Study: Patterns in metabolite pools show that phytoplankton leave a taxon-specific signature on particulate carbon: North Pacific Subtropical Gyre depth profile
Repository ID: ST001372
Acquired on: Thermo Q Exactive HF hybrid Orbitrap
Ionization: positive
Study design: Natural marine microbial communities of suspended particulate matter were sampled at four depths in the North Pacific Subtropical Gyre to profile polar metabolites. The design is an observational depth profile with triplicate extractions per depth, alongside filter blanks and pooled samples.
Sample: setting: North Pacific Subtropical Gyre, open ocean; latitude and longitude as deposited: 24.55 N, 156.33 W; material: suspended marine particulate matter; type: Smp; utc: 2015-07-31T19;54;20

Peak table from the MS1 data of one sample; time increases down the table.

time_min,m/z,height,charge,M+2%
2.99,107.071,1.8e5,-,-
2.99,132.077,1.0e5,-,-
2.99,159.031,9.1e4,-,-
2.99,152.082,8.2e4,-,-
2.99,118.098,7.2e4,-,-
2.99,92.071,6.7e4,-,-
2.99,122.045,5.5e4,-,-
2.99,201.135,4.4e4,-,-
2.99,204.098,4.4e4,-,-
3.00,133.097,4.1e5,-,-
3.00,208.191,3.6e5,1,-
3.00,170.093,2.9e5,-,-
3.00,183.124,1.7e5,-,-
3.00,186.088,1.4e5,-,-
3.00,174.124,1.1e5,-,-
3.00,175.072,7.9e4,-,-
3.00,214.115,7.4e4,-,-
3.00,171.077,5.9e4,-,-
3.00,197.096,5.8e4,-,-
3.00,199.119,7.5e4,-,-
3.01,180.160,2.1e5,-,-
3.01,359.134,4.5e4,-,-
3.02,243.183,5.8e4,-,-
3.02,196.091,3.3e5,1,-
3.02,150.085,2.1e5,-,-
3.02,289.128,8.4e4,-,-
3.02,99.014,4.6e4,-,-
3.03,151.091,6.9e4,-,-
3.03,143.045,6.7e4,-,-
3.03,213.160,5.5e4,-,-
3.03,173.092,8.7e4,-,-
3.03,218.073,7.5e4,-,-
3.05,123.081,4.9e4,-,-
3.05,180.575,4.8e4,-,-
3.06,110.522,2.3e5,-,-
3.06,96.081,1.4e5,-,-
3.06,166.098,1.1e5,-,-
3.06,182.093,7.2e4,-,-
3.06,98.097,6.9e4,-,-
3.07,100.040,5.3e5,-,-
